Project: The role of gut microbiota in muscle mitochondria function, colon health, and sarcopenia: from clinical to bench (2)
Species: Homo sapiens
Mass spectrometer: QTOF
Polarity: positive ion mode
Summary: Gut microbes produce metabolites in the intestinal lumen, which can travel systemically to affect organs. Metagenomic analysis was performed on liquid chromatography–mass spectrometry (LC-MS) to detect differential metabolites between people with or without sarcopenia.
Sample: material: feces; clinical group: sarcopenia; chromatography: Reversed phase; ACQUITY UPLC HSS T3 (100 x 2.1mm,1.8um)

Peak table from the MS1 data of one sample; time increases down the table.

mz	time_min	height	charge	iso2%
362.266	8.44	1.4e3	-	-
101.950	8.44	1.1e3	-	-
256.964	8.44	1.1e3	-	-
346.258	8.44	3.4e2	-	-
180.978	8.45	1.2e3	-	-
321.240	8.45	5.9e2	-	-
158.997	8.45	3.2e2	-	-
431.239	8.46	1.0e3	-	-
426.284	8.46	4.9e2	-	-
385.342	8.46	4.8e2	-	-
349.235	8.48	5.1e2	-	-
309.242	8.49	1.1e3	-	-
473.324	8.49	1.1e3	1	-
415.320	8.49	1.0e3	-	-
397.307	8.49	8.6e2	-	-
901.671	8.49	7.8e2	-	-
454.293	8.49	5.9e2	-	-
142.976	8.49	5.5e2	-	-
356.352	8.50	1.5e3	1	-
392.254	8.50	7.3e2	-	-
195.137	8.51	3.2e2	-	-
526.431	8.51	3.1e2	-	-
317.247	8.51	1.6e3	-	-
415.211	8.51	1.5e3	1	-
515.333	8.51	6.0e2	-	-
400.378	8.51	4.2e2	-	-
437.192	8.52	9.9e2	-	-
262.981	8.53	6.2e2	-	-
314.269	8.54	8.9e2	-	-
474.356	8.54	5.0e2	-	-
432.241	8.54	3.2e2	-	-
372.310	8.54	2.8e2	-	-
541.280	8.55	5.4e2	-	-
346.258	8.55	3.5e2	-	-
399.328	8.55	3.8e2	-	-
412.342	8.55	3.5e2	-	-
397.293	8.56	3.7e2	-	-
421.291	8.57	6.0e2	-	-
303.268	8.57	5.3e2	-	-
672.415	8.57	4.2e2	-	-
95.085	8.57	3.5e2	-	-
89.060	8.57	2.9e2	-	-
496.339	8.58	7.1e2	-	-
411.274	8.58	5.4e2	-	-
475.342	8.58	5.3e2	-	-
219.138	8.58	5.2e2	-	-
449.230	8.58	3.7e2	-	-
435.269	8.59	5.2e2	-	-
457.331	8.59	4.0e2	-	-
395.277	8.60	4.9e2	-	-
332.280	8.60	4.4e2	-	-
80.948	8.61	3.7e2	-	-
229.141	8.61	3.1e2	-	-
293.211	8.62	6.2e2	-	-
351.214	8.62	3.9e2	-	-
291.194	8.64	3.7e2	-	-
333.203	8.65	6.8e2	-	-
417.192	8.65	4.5e2	-	-
353.161	8.65	3.7e2	-	-
335.190	8.66	1.3e3	-	-
449.229	8.66	3.3e2	-	-
428.300	8.67	1.4e3	1	-
417.296	8.67	1.0e3	-	-
439.277	8.67	6.2e2	-	-
444.364	8.67	4.2e2	-	-
364.282	8.67	3.7e2	-	-
219.138	8.67	3.5e2	-	-
379.282	8.68	5.3e2	-	-
267.232	8.68	3.4e2	-	-
476.275	8.69	1.6e3	-	-
342.301	8.69	4.8e2	-	-
157.974	8.70	6.0e2	-	-
452.336	8.70	4.9e2	-	-
526.430	8.70	3.3e2	-	-
465.280	8.70	2.8e2	-	-
377.268	8.70	1.3e3	-	-
450.357	8.70	3.9e2	-	-
393.261	8.70	3.4e2	-	-
412.342	8.70	2.7e2	-	-
359.258	8.71	1.2e3	1	-
299.237	8.71	1.1e3	-	-
249.221	8.76	1.1e3	-	-
267.231	8.76	6.4e2	-	-
104.107	8.76	5.6e2	-	-
95.085	8.76	3.6e2	-	-
135.117	8.76	3.3e2	-	-
425.221	8.77	7.3e2	-	-
255.232	8.77	6.6e2	-	-
231.211	8.77	3.6e2	-	-
472.341	8.78	1.0e3	1	-
317.206	8.78	1.0e3	-	-
637.434	8.78	4.5e2	-	-
411.357	8.78	4.4e2	-	-
431.238	8.78	3.8e2	-	-
311.190	8.78	3.6e2	-	-
570.456	8.79	3.0e2	-	-
229.141	8.80	2.8e2	-	-
441.335	8.81	4.3e2	-	-
89.060	8.81	3.0e2	-	-
303.268	8.82	1.1e3	-	-
320.228	8.82	3.8e2	-	-
228.129	8.85	5.9e2	-	-
412.343	8.85	3.0e2	-	-
269.247	8.86	1.6e3	-	-
703.385	8.86	1.5e3	1	-
501.355	8.86	1.1e3	-	-
467.228	8.86	4.8e2	-	-
698.429	8.86	4.5e2	-	-
81.070	8.86	4.4e2	-	-
388.200	8.86	3.6e2	-	-
449.229	8.86	2.9e2	-	-
298.246	8.86	2.9e2	-	-
459.346	8.87	3.7e2	-	-
303.232	8.88	4.6e2	-	-
454.388	8.88	4.3e2	-	-
341.206	8.90	5.6e2	-	-
186.119	8.90	2.5e2	-	-
351.214	8.90	3.7e2	-	-
444.356	8.90	3.4e2	-	-
280.235	8.90	3.1e2	-	-
457.330	8.91	4.5e2	-	-
377.266	8.92	8.2e2	-	-
319.263	8.93	4.3e2	-	-
515.334	8.94	5.8e2	-	-
461.361	8.94	2.6e2	-	-
315.232	8.96	6.4e2	-	-
526.430	8.98	2.8e2	-	-
480.307	8.99	6.1e2	-	-
364.282	8.99	3.9e2	-	-
407.276	9.00	5.3e2	-	-
499.375	9.00	3.7e2	-	-
342.299	9.00	3.6e2	-	-
393.261	9.00	8.9e2	-	-
163.133	9.00	6.2e2	-	-
349.273	9.00	4.8e2	-	-
437.341	9.01	3.8e2	-	-
353.269	9.01	3.0e2	-	-
495.344	9.02	5.7e2	-	-
302.256	9.05	9.2e2	-	-
283.242	9.05	8.7e2	-	-
319.263	9.05	7.6e2	-	-
245.226	9.05	3.2e2	-	-
186.119	9.05	2.5e2	-	-
361.274	9.06	1.2e3	-	-
343.262	9.06	4.6e2	-	-
263.237	9.06	4.5e2	-	-
597.375	9.06	4.2e2	-	-
81.070	9.06	3.8e2	-	-
457.277	9.07	4.0e2	-	-
522.354	9.08	5.6e2	-	-
452.321	9.08	4.7e2	-	-
293.211	9.08	4.1e2	-	-
229.141	9.08	3.6e2	-	-
398.326	9.09	3.3e2	-	-
517.348	9.10	2.6e2	-	-
415.245	9.12	1.5e3	-	-
315.232	9.12	1.0e3	-	-
414.357	9.12	4.9e2	-	-
553.278	9.12	4.1e2	-	-
552.271	9.13	4.0e2	-	-
510.354	9.13	3.6e2	-	-
332.280	9.13	2.8e2	-	-
431.313	9.14	1.5e3	-	-
453.293	9.14	7.4e2	-	-
433.255	9.14	6.2e2	-	-
207.158	9.14	3.0e2	-	-
235.169	9.15	7.7e2	-	-
430.316	9.16	1.6e3	-	-
347.182	9.16	6.4e2	-	-
451.245	9.16	5.6e2	-	-
195.137	9.16	4.6e2	-	-
499.375	9.16	4.0e2	-	-
338.233	9.17	9.2e2	-	-
186.119	9.19	2.6e2	-	-
330.264	9.19	2.4e2	-	-
472.338	9.19	2.7e2	-	-
293.211	9.21	3.4e2	-	-
457.278	9.21	3.0e2	-	-
272.259	9.22	1.1e3	-	-
566.250	9.22	5.6e2	-	-
567.258	9.22	4.1e2	-	-
358.367	9.24	1.4e3	1	-
383.279	9.24	7.1e2	-	-
423.271	9.24	3.8e2	-	-
402.394	9.24	3.3e2	-	-
351.214	9.24	3.1e2	-	-
207.159	9.24	2.7e2	-	-
295.227	9.25	1.2e3	-	-
464.388	9.25	9.3e2	-	-
317.209	9.25	7.3e2	-	-
277.216	9.25	5.7e2	-	-
337.205	9.25	5.4e2	-	-
320.228	9.25	3.3e2	-	-
367.284	9.25	3.2e2	-	-
461.362	9.26	9.6e2	1	-
165.091	9.26	5.0e2	-	-
635.453	9.26	4.1e2	-	-
95.085	9.26	3.1e2	-	-
81.070	9.27	2.8e2	-	-
186.119	9.28	3.1e2	-	-
452.372	9.29	4.6e2	-	-
89.060	9.30	3.2e2	-	-
318.251	9.32	1.2e3	-	-
377.268	9.32	5.6e2	-	-
330.264	9.32	5.5e2	-	-
293.211	9.32	3.0e2	-	-
207.159	9.34	3.3e2	-	-
532.336	9.35	6.9e2	-	-
317.208	9.35	3.1e2	-	-
497.323	9.38	6.2e2	-	-
482.404	9.38	2.7e2	-	-
351.214	9.39	3.0e2	-	-
321.239	9.39	2.9e2	-	-
473.361	9.39	6.1e2	-	-
158.964	9.39	3.6e2	-	-
457.332	9.39	3.4e2	-	-
570.457	9.39	3.4e2	-	-
295.264	9.40	7.8e2	-	-
411.242	9.40	4.5e2	-	-
591.316	9.40	4.1e2	-	-
335.257	9.41	8.1e2	-	-
313.274	9.41	6.5e2	-	-
529.889	9.41	6.1e2	-	-
304.299	9.41	5.0e2	-	-
157.018	9.41	2.5e2	-	-
104.993	9.43	9.8e2	-	-
377.268	9.43	6.0e2	-	-
433.235	9.43	4.8e2	-	-
344.222	9.43	3.4e2	-	-
453.330	9.44	2.9e2	-	-
375.250	9.44	7.5e2	-	-
89.060	9.44	2.5e2	-	-
353.269	9.45	7.6e2	-	-
186.118	9.46	2.9e2	-	-
223.169	9.47	9.6e2	-	-
295.226	9.47	3.1e2	-	-
321.240	9.48	2.8e2	-	-
158.964	9.49	3.4e2	-	-
415.283	9.50	4.9e2	-	-
349.274	9.51	4.8e2	-	-
80.948	9.51	4.1e2	-	-
165.090	9.51	2.9e2	-	-
377.269	9.51	2.8e2	-	-
107.967	9.52	8.1e2	-	-
501.354	9.53	1.4e3	-	-
455.275	9.53	4.6e2	-	-
349.234	9.54	9.0e2	-	-
351.215	9.54	3.1e2	-	-
441.335	9.55	6.9e2	-	-
279.158	9.55	6.4e2	-	-
499.339	9.55	5.9e2	-	-
502.358	9.55	5.4e2	-	-
444.355	9.55	4.5e2	-	-
149.023	9.56	9.3e2	-	-
298.274	9.57	1.4e3	-	-
301.141	9.57	1.0e3	-	-
309.242	9.57	6.2e2	-	-
207.158	9.57	3.8e2	-	-
570.915	9.57	3.1e2	-	-
457.287	9.57	2.9e2	-	-
386.290	9.58	1.0e3	-	-
94.041	9.59	5.1e2	-	-
482.404	9.59	3.1e2	-	-
311.257	9.61	1.4e3	-	-
499.375	9.61	8.4e2	-	-
620.318	9.62	4.9e2	-	-
95.085	9.62	2.5e2	-	-
351.253	9.63	1.4e3	1	-
369.263	9.63	6.8e2	-	-
81.070	9.63	4.4e2	-	-
355.284	9.63	4.0e2	-	-
351.215	9.64	2.4e2	-	-
381.300	9.65	4.2e2	-	-
281.246	9.65	2.6e2	-	-
421.292	9.66	9.1e2	-	-
341.206	9.66	7.8e2	-	-
705.400	9.67	5.2e2	-	-
337.235	9.67	3.2e2	-	-
229.141	9.68	3.8e2	-	-
441.261	9.68	3.3e2	-	-
207.159	9.68	3.0e2	-	-
333.203	9.68	3.1e2	-	-
393.260	9.68	3.0e2	-	-
347.220	9.70	6.6e2	-	-
431.316	9.71	3.6e2	-	-
298.274	9.72	1.1e3	-	-
437.287	9.72	6.6e2	-	-
471.309	9.72	3.3e2	-	-
459.346	9.73	7.1e2	-	-
505.349	9.73	5.6e2	-	-
434.294	9.73	3.7e2	-	-
570.915	9.73	2.9e2	-	-
562.382	9.74	8.4e2	-	-
359.294	9.74	7.2e2	-	-
531.364	9.74	4.2e2	-	-
524.370	9.74	3.9e2	-	-
515.331	9.74	3.4e2	-	-
344.280	9.75	7.9e2	-	-
317.247	9.75	3.7e2	-	-
335.219	9.75	3.3e2	-	-
223.169	9.75	3.2e2	-	-
589.300	9.75	3.2e2	-	-
457.279	9.75	2.8e2	-	-
503.333	9.76	5.3e2	-	-
620.318	9.76	5.0e2	-	-
305.246	9.77	3.3e2	-	-
570.456	9.77	3.0e2	-	-
526.430	9.78	3.7e2	-	-
335.258	9.78	6.0e2	-	-
345.237	9.79	1.6e3	-	-
423.362	9.79	5.0e2	-	-
445.367	9.79	3.8e2	-	-
588.293	9.79	3.3e2	-	-
414.321	9.80	1.3e3	-	-
349.273	9.81	1.6e3	1	-
467.240	9.81	8.7e2	-	-
475.340	9.81	3.1e2	-	-
427.245	9.82	3.7e2	-	-
265.252	9.83	1.3e3	-	-
541.333	9.83	1.2e3	-	-
639.485	9.83	5.5e2	-	-
939.750	9.83	2.8e2	-	-
394.271	9.84	1.3e3	1	-
501.354	9.84	1.2e3	1	-
361.271	9.84	1.1e3	-	-
517.349	9.84	9.5e2	1	-
421.238	9.84	6.5e2	-	-
445.300	9.84	4.9e2	-	-
623.509	9.84	4.0e2	-	-
445.163	9.85	1.5e3	1	-
352.249	9.85	6.0e2	-	-
463.301	9.85	4.3e2	-	-
499.338	9.86	5.1e2	-	-
435.251	9.86	4.8e2	-	-
80.948	9.86	3.9e2	-	-
461.287	9.86	2.7e2	-	-
499.376	9.86	2.4e2	-	-
351.250	9.88	1.7e3	1	-
414.321	9.88	1.2e3	-	-
553.280	9.88	9.9e2	-	-
389.265	9.88	3.7e2	-	-
349.273	9.88	1.5e3	1	-
415.328	9.88	9.1e2	-	-
393.347	9.89	4.8e2	-	-
620.319	9.89	4.2e2	-	-
470.324	9.90	5.5e2	-	-
448.342	9.90	3.4e2	-	-
526.430	9.90	2.9e2	-	-
414.356	9.91	3.6e2	-	-
457.292	9.92	1.6e3	1	-
436.339	9.92	8.3e2	-	-
81.070	9.92	7.9e2	-	-
653.579	9.92	4.8e2	-	-
362.245	9.92	4.6e2	-	-
306.279	9.93	7.9e2	-	-
95.085	9.93	7.2e2	-	-
67.054	9.93	4.3e2	-	-
417.299	9.93	4.0e2	-	-
669.553	9.93	3.7e2	-	-
263.237	9.93	1.1e3	-	-
348.284	9.93	8.7e2	-	-
330.297	9.93	6.5e2	-	-
307.264	9.93	4.6e2	-	-
611.281	9.94	2.5e2	-	-
552.272	9.97	9.4e2	-	-
427.245	9.98	6.3e2	-	-
372.289	9.98	4.7e2	-	-
319.224	9.98	4.0e2	-	-
546.352	9.98	3.3e2	-	-
87.044	9.99	1.3e3	-	-
524.370	9.99	1.2e3	-	-
205.143	9.99	7.1e2	-	-
688.518	9.99	5.0e2	-	-
98.975	9.99	4.0e2	-	-
279.232	9.99	3.3e2	-	-
229.142	9.99	3.1e2	-	-
163.133	10.00	4.3e2	-	-
644.493	10.01	9.2e2	-	-
283.263	10.01	6.1e2	-	-
445.367	10.01	6.0e2	-	-
305.245	10.01	5.2e2	-	-
104.993	10.01	4.8e2	-	-
228.129	10.01	4.7e2	-	-
345.237	10.01	4.3e2	-	-
297.242	10.01	4.0e2	-	-
80.948	10.01	3.0e2	-	-
614.482	10.01	2.7e2	-	-
158.963	10.02	3.5e2	-	-
310.274	10.03	3.7e2	-	-
525.373	10.03	3.1e2	-	-
605.422	10.04	4.1e2	-	-
600.467	10.05	1.4e3	-	-
297.279	10.05	7.9e2	-	-
273.221	10.06	6.6e2	-	-
601.470	10.08	4.8e2	-	-
337.273	10.08	1.5e3	1	-
299.257	10.08	8.4e2	-	-
281.247	10.08	8.3e2	-	-
343.222	10.08	8.1e2	-	-
561.396	10.08	5.7e2	-	-
